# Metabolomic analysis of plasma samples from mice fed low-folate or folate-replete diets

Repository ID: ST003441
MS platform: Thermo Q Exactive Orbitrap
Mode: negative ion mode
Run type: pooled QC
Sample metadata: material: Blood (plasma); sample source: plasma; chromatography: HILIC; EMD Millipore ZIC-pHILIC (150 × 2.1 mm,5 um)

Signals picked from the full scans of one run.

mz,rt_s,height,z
187.098,125,2.5e5,-
225.150,125,2.2e5,-
229.145,125,1.2e5,-
243.174,125,1.2e5,-
385.236,125,1.1e5,-
239.129,125,9.5e4,-
329.144,125,7.9e4,-
405.266,126,4.1e5,1
305.144,126,3.7e5,-
297.208,126,2.9e5,-
201.150,126,1.0e5,-
145.124,126,9.9e4,-
284.188,126,9.6e4,-
337.040,126,9.0e4,-
209.130,126,8.5e4,-
240.161,126,6.8e4,-
295.192,127,4.5e5,-
415.198,127,2.6e5,-
358.170,127,2.4e5,-
148.100,127,1.6e5,-
344.208,127,1.5e5,-
361.203,127,1.2e5,-
239.093,127,7.0e4,-
319.123,128,4.2e5,-
142.100,128,3.1e5,-
499.308,128,2.4e5,-
245.140,128,2.2e5,-
169.087,128,2.0e5,-
307.192,128,1.7e5,-
147.092,128,1.2e5,-
210.114,128,1.1e5,-
170.029,128,1.1e5,-
363.219,128,1.0e5,-
377.271,129,4.7e5,-
249.150,129,4.4e5,2
173.119,129,3.7e5,-
265.120,129,3.4e5,-
145.087,129,3.0e5,-
246.114,129,3.0e5,-
249.186,129,2.7e5,-
281.161,129,2.2e5,-
145.077,129,1.9e5,-
299.187,129,1.8e5,-
295.156,129,1.8e5,-
376.227,129,1.8e5,-
227.129,129,1.7e5,-
327.219,129,1.5e5,-
311.187,129,1.5e5,-
201.114,129,1.5e5,-
196.098,129,1.5e5,-
371.220,129,1.3e5,-
337.133,129,1.3e5,-
211.098,129,1.3e5,-
268.156,129,1.2e5,-
305.176,129,1.1e5,-
387.204,129,1.1e5,-
213.114,129,9.8e4,-
379.142,129,8.8e4,-
341.198,129,8.5e4,-
181.087,129,7.1e4,-
231.124,129,6.5e4,-
225.125,129,6.5e4,-
286.167,129,5.9e4,-
243.124,131,4.4e5,-
212.130,131,4.2e5,-
321.139,131,4.0e5,-
258.172,131,3.7e5,-
293.107,131,3.5e5,-
175.098,131,3.4e5,-
315.182,131,3.3e5,-
127.077,131,3.2e5,-
244.156,131,3.1e5,-
240.125,131,3.1e5,-
205.109,131,3.1e5,-
183.103,131,3.0e5,-
263.150,131,2.9e5,-
271.192,131,2.8e5,-
163.077,131,2.7e5,-
825.739,131,2.7e5,3
297.172,131,2.7e5,-
273.171,131,2.4e5,-
241.085,131,2.1e5,-
188.039,131,2.1e5,-
365.234,131,2.0e5,-
428.113,131,2.0e5,-
380.258,131,2.0e5,-
189.114,131,1.9e5,-
99.009,131,1.8e5,-
221.075,131,1.7e5,-
491.339,131,1.6e5,-
149.061,131,1.5e5,-
279.161,131,1.4e5,-
195.176,131,1.4e5,-
199.098,131,1.4e5,-
154.088,131,1.2e5,-
285.171,131,1.2e5,-
185.082,131,1.2e5,-
289.130,131,1.2e5,-
325.203,131,1.1e5,-
219.124,131,1.0e5,-
271.156,131,9.9e4,-
227.093,131,9.6e4,-
213.077,131,9.4e4,-
313.203,131,9.1e4,-
359.209,131,8.8e4,-
909.469,131,8.6e4,-
414.098,131,8.4e4,-
113.025,131,8.0e4,-
272.151,131,7.7e4,-
125.097,131,7.5e4,-
201.077,131,6.5e4,-
236.093,132,4.2e5,-
298.167,132,3.9e5,-
128.085,132,3.0e5,-
237.134,132,2.5e5,-
277.112,132,2.4e5,-
171.050,132,1.9e5,-
230.140,132,1.6e5,-
261.135,132,1.2e5,-
184.098,132,1.1e5,-
244.119,132,1.1e5,-
258.135,132,1.0e5,-
166.052,132,9.6e4,-
277.130,132,8.5e4,-
229.156,132,7.5e4,-
209.155,132,6.1e4,-
429.178,133,3.3e5,-
202.109,133,3.1e5,-
243.161,133,2.6e5,-
246.992,133,2.2e5,-
400.199,133,1.4e5,-
512.335,133,1.2e5,-
191.020,133,8.3e4,-
329.032,133,6.5e4,-
125.900,134,1.5e5,-
164.072,134,9.9e4,-
140.072,134,6.4e4,-
181.018,134,5.1e4,-
182.046,135,2.4e5,-
207.013,135,2.2e5,-
163.041,135,1.6e5,-
226.019,135,8.7e4,-
226.109,135,6.5e4,-
113.061,135,5.3e4,-
673.485,135,3.6e4,-
295.131,136,4.6e5,1
321.148,136,3.0e5,1
242.050,136,1.8e5,-
215.003,136,7.1e4,-
874.620,136,5.5e4,-
128.072,136,4.5e4,-
850.613,136,3.8e4,-
784.591,136,3.5e4,-
105.056,138,5.3e4,-
194.906,139,2.2e5,-
474.147,139,5.4e4,-
861.556,139,4.7e4,-
208.066,139,4.5e4,-
116.929,140,1.6e5,-
239.998,140,1.1e5,-
144.046,140,8.2e4,-
390.054,140,7.5e4,-
193.109,140,5.1e4,-
235.122,140,4.8e4,-
176.987,140,3.9e4,-
232.024,141,1.1e5,-
201.133,141,5.6e4,-
883.540,141,5.3e4,-
197.049,141,5.0e4,-
122.073,141,4.3e4,-
213.964,142,3.5e5,-
203.002,142,2.1e5,-
199.007,142,1.9e5,-
130.088,142,1.2e5,-
112.986,142,5.4e4,-
219.172,142,3.8e4,-
224.023,143,8.8e4,-
92.984,143,8.6e4,-
143.916,143,4.3e4,-
251.129,143,4.1e4,-
429.375,143,3.7e4,-
236.049,143,3.5e4,-
93.035,145,3.6e5,-
146.025,145,1.2e5,-
155.072,146,5.4e4,-
469.130,146,4.4e4,-
145.051,146,3.5e4,-
137.025,147,3.1e5,1
79.957,147,1.8e5,-
185.130,147,5.4e4,-
269.046,147,4.3e4,-
164.036,147,4.0e4,-
118.041,147,3.9e4,-
128.085,147,3.8e4,-
672.472,147,3.6e4,-
173.991,148,3.0e5,-
149.001,148,2.1e5,-
90.954,148,7.2e4,-
135.045,148,5.9e4,-
125.061,148,5.1e4,-
174.056,148,3.7e4,-
136.017,149,8.2e4,-
188.003,149,7.4e4,-
277.076,149,3.8e4,-
139.077,149,3.7e4,-
167.083,151,4.6e4,-
74.991,152,1.6e5,-
227.998,152,1.3e5,-
166.041,152,3.5e4,-
180.034,153,9.1e4,-
92.022,153,8.5e4,-
96.985,153,4.7e4,-
171.013,154,2.7e5,-
187.062,154,1.1e5,-
329.192,154,5.2e4,-
167.002,154,5.0e4,-
217.996,154,4.2e4,-
157.034,155,3.8e4,-
395.993,155,3.8e4,-
165.056,156,3.3e5,-
253.051,156,8.8e4,-
93.001,156,6.0e4,-
147.045,156,5.1e4,-
366.033,158,1.5e5,-
212.003,158,7.0e4,-
861.556,158,3.5e4,-
245.104,159,4.3e4,-
195.906,159,4.1e4,-
139.007,160,2.9e5,-
202.018,160,2.0e5,-
220.065,160,7.9e4,-
167.837,161,4.5e4,-
150.056,161,4.4e4,-
159.086,161,4.3e4,-
402.103,161,3.8e4,-
255.228,161,3.8e4,-
213.044,162,1.2e5,-
248.006,162,9.9e4,-
169.834,162,4.7e4,-
148.041,162,4.6e4,-
283.256,162,3.7e4,-
98.025,164,1.5e5,-
230.997,164,1.5e5,-
181.992,164,1.1e5,-
766.544,164,4.2e4,-
888.572,164,3.8e4,-
194.906,165,2.2e5,-
143.035,165,2.0e5,-
74.025,165,9.8e4,-
203.083,165,4.6e4,-
213.186,165,4.3e4,-
204.125,165,3.9e4,-
127.052,165,3.5e4,-
156.031,166,4.7e5,-
173.987,166,2.5e5,-
112.041,166,1.4e5,-
376.038,167,8.0e4,-
219.172,167,4.0e4,-
226.018,168,5.4e4,-
273.065,168,4.1e4,-
241.120,169,6.1e4,-
98.956,172,1.2e5,-
183.078,172,4.3e4,-
204.982,172,4.2e4,-
109.030,173,1.5e5,-
178.966,174,7.4e4,-
189.986,174,4.8e4,-
167.035,175,7.7e4,-
215.998,177,8.1e4,-
194.050,177,7.3e4,-
133.087,177,6.8e4,-
233.104,177,6.5e4,-
91.055,177,4.4e4,-
279.996,178,4.5e5,1
429.178,178,1.0e5,1
134.061,178,7.7e4,-
209.046,178,3.7e4,-
156.067,179,1.3e5,-
337.040,179,1.3e5,-
188.093,179,1.2e5,-
249.089,179,1.0e5,-
191.058,179,7.2e4,-
183.034,179,7.2e4,-
400.199,179,4.6e4,-
341.125,179,4.6e4,-
273.092,179,4.5e4,-
328.123,179,4.1e4,-
491.339,179,4.1e4,-
216.125,180,3.7e5,1
398.102,180,2.0e5,1
201.114,180,1.5e5,-
98.949,180,1.4e5,-
241.083,180,7.6e4,-
100.946,180,4.7e4,-
121.041,181,2.4e5,-
238.969,181,1.6e5,-
192.051,181,5.2e4,-
224.093,181,3.6e4,-
428.113,183,2.0e5,1
244.029,183,1.6e5,-
179.055,183,1.1e5,-
272.884,183,6.9e4,-
188.036,184,2.7e5,-
246.135,184,1.2e5,-
275.096,184,7.0e4,-
301.112,184,5.6e4,-
249.008,184,5.6e4,-
352.017,184,4.5e4,-
137.061,184,3.9e4,-
148.044,184,3.6e4,-
417.120,185,2.2e5,1
144.046,185,2.0e5,-
192.982,185,1.1e5,-
149.028,185,5.5e4,-
198.069,185,4.6e4,-
251.114,185,3.9e4,-
247.119,185,3.9e4,-
294.135,185,3.8e4,-
189.077,186,3.6e4,-
214.109,187,1.0e5,-
156.997,187,5.2e4,-
275.104,187,4.0e4,-
138.020,188,2.1e5,-
162.903,188,6.1e4,-
319.141,188,5.2e4,-
367.162,188,4.4e4,-
246.008,188,4.0e4,-
241.182,190,4.3e4,-
130.066,190,3.9e4,-
218.094,190,3.5e4,-
321.148,191,1.8e5,1
263.060,191,1.5e5,-
632.330,191,4.2e4,-
151.052,192,2.1e5,-
232.925,192,1.3e5,-
218.046,192,1.1e5,-
253.145,192,9.4e4,-
419.059,192,6.9e4,-
156.046,192,6.8e4,-
124.041,192,6.2e4,-
146.061,192,4.4e4,-
447.094,193,5.6e4,-
195.034,193,4.1e4,-
134.865,194,2.5e5,-
125.900,194,1.5e5,-
360.080,194,9.9e4,-
260.151,196,1.0e5,-
259.046,196,1.0e5,-
125.097,196,8.3e4,-
131.035,196,6.3e4,-
327.073,197,1.2e5,-
186.105,197,4.3e4,-
208.096,198,1.0e5,-
188.072,198,7.5e4,-
113.036,198,7.3e4,-
176.039,199,3.3e5,-
186.078,199,5.5e4,-
144.067,200,3.2e5,-
99.009,200,1.4e5,-
204.982,202,3.3e5,1
229.039,202,8.2e4,-
445.079,202,4.1e4,-
152.987,202,3.7e4,-
126.056,203,4.6e4,-
277.120,204,4.4e4,-
224.033,205,5.9e4,-
453.994,205,4.7e4,-
188.057,205,3.7e4,-
174.056,206,8.2e4,-
376.935,206,5.2e4,-
376.017,208,3.1e5,1
96.960,208,7.0e4,-
227.104,209,7.3e4,-
413.140,209,4.7e4,-
261.088,210,7.5e4,-
132.067,210,5.5e4,-
231.078,211,1.5e5,-
284.089,211,8.5e4,-
125.025,211,7.6e4,-
102.056,211,5.0e4,-
291.091,211,3.9e4,-
104.072,212,1.2e5,-
158.119,212,7.4e4,-
145.051,212,5.8e4,-
152.047,212,4.8e4,-
430.127,212,4.8e4,-
139.077,214,1.1e5,-
401.158,214,1.1e5,-
343.163,214,7.1e4,-
237.092,214,4.8e4,-
186.056,214,3.6e4,-
125.900,215,1.1e5,-
319.133,215,4.8e4,-
193.051,215,4.0e4,-
387.070,216,1.8e5,1
411.124,216,5.8e4,-
282.984,216,4.9e4,-
139.007,217,3.8e5,-
111.020,218,4.2e5,1
202.109,218,3.2e5,1
